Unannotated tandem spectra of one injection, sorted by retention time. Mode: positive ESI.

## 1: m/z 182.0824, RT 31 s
strong (>30%): 123.045 136.077 165.056 182.082
medium (5-30%): 119.052 147.042
weak (<5%): 91.056 97.969 113.967 131.975 137.084 141.960 147.068 159.968

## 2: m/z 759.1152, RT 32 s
strong (>30%): 138.093 622.028
medium (5-30%): 121.067 289.947 331.954 621.966 623.036 624.027
weak (<5%): 154.974 248.925 455.989 517.971 540.005 550.181

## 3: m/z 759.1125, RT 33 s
strong (>30%): 121.066 138.092 622.029
medium (5-30%): 623.027
weak (<5%): 91.056 122.071 138.116 139.096 287.937 351.956 477.980 540.011 541.011 621.963

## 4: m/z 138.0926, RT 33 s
strong (>30%): 121.065
medium (5-30%): 93.071 138.092
weak (<5%): 122.071

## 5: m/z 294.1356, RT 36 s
strong (>30%): 230.140 276.144
medium (5-30%): 86.099 132.102 144.107 161.073 164.111 210.114 212.124 231.142 248.151 258.136 259.140 277.148

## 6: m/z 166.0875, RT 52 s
strong (>30%): 120.082 166.086
medium (5-30%): 84.962 125.989
weak (<5%): 108.054 118.064 119.089 121.097 125.056 125.956 131.055 136.954 146.944 161.107

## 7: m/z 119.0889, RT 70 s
strong (>30%): 78.987

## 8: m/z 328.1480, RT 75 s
strong (>30%): 310.128
medium (5-30%): 115.056 127.087 132.084 166.092 166.809 178.089 228.099 244.103 264.124 280.905 292.122 293.117 311.140

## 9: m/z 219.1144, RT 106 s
strong (>30%): 85.066 116.020 116.052 120.067 130.052 135.932 168.925 176.970 194.954 202.074 217.107

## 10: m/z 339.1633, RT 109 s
strong (>30%): 339.166
medium (5-30%): 123.047 165.052 168.995 204.990 251.984 261.126 264.076 278.933 279.133 280.117 281.122 306.072 322.140

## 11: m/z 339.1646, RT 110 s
strong (>30%): 339.167
medium (5-30%): 116.055 116.071 123.052 157.103 158.095 165.050 175.122 238.870 253.163 253.962 289.261 293.880 329.100

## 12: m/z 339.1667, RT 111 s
strong (>30%): 339.168
medium (5-30%): 116.070 141.069 158.090 166.992 171.142 175.122 217.131 245.898 248.078 317.116
weak (<5%): 123.046 126.059 236.134

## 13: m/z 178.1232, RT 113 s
strong (>30%): 178.125
medium (5-30%): 91.055 119.050
weak (<5%): 131.108 137.098 145.939 157.015

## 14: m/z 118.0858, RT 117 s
strong (>30%): 118.088
medium (5-30%): 100.199 107.882
weak (<5%): 100.081

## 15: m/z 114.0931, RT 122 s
strong (>30%): 114.093
medium (5-30%): 90.950 100.924 100.946

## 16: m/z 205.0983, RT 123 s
strong (>30%): 188.071
medium (5-30%): 118.068 144.083 146.061 159.094 189.073 205.099
weak (<5%): 132.085 143.075 170.063

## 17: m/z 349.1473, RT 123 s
strong (>30%): 349.146
medium (5-30%): 109.103 169.087 175.040 209.031 227.978 240.084 253.138 267.928 269.898 299.078 315.095 340.747 347.113

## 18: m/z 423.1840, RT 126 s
strong (>30%): 423.187
medium (5-30%): 116.069 251.070 261.130 262.134 262.168 339.168 343.081 421.194
weak (<5%): 249.972 278.991 298.962 337.198 418.677

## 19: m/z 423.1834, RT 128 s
strong (>30%): 423.187
medium (5-30%): 197.020 226.949 261.129 279.045 313.202 316.042 323.039 360.044 377.083 377.134 379.036 381.210 414.325

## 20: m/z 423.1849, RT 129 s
strong (>30%): 423.182
medium (5-30%): 132.082 170.105 261.131 263.144 271.106 291.073 344.088 381.330 386.043 400.846 407.144 420.177 421.037

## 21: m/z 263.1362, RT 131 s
strong (>30%): 261.131 263.137

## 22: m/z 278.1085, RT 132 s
strong (>30%): 276.116
medium (5-30%): 84.963 85.065 132.069 169.119 172.076 181.043 182.923 205.097 211.860 217.111 218.104 241.052 251.014

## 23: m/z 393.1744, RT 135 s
strong (>30%): 355.188 393.175
medium (5-30%): 137.097 149.026 155.036 176.089 223.021 230.140 307.164 328.058 328.160 333.303 373.193 391.190

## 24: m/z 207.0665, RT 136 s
strong (>30%): 163.039 207.067
medium (5-30%): 117.038 135.050 145.032 155.977
weak (<5%): 114.066 133.029 165.091 165.205 191.034 191.072

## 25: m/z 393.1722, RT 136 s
strong (>30%): 393.172
medium (5-30%): 84.084 192.048 198.113 245.940 319.049 355.185 391.214
weak (<5%): 157.015 163.045 178.070 258.137 261.121 293.185

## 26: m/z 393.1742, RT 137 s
strong (>30%): 393.174
medium (5-30%): 214.130 307.161 355.181
weak (<5%): 85.085 184.069 189.024 212.130 231.149 261.138 295.185 300.044 375.210 379.452

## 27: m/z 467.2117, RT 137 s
strong (>30%): 467.211
medium (5-30%): 305.156
weak (<5%): 100.862 156.076 197.021 231.168 266.102 282.982 291.090 311.127 333.803 363.045 403.985 449.164

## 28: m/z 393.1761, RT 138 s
strong (>30%): 393.174
medium (5-30%): 129.076 133.027 144.064 182.121 230.140 230.210 235.073 261.139 278.104 318.969 355.204 356.188 374.827

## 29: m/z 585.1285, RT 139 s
strong (>30%): 239.023 257.040 403.072 421.080
medium (5-30%): 160.997 203.001 204.005 221.013 225.010 312.040 404.081 405.071 422.081 423.087

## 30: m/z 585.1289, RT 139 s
strong (>30%): 221.014 239.024 257.034 403.069 421.080
medium (5-30%): 184.993 203.002 222.014 312.038 321.046 404.070 422.082
weak (<5%): 230.017 275.045

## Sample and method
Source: Homo sapiens
Mass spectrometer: maXis
Study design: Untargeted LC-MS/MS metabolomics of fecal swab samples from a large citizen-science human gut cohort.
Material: feces
Clinical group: unhealthy (not otherwise specified)
Extract: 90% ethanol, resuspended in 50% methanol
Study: AmericanGut3K dataset
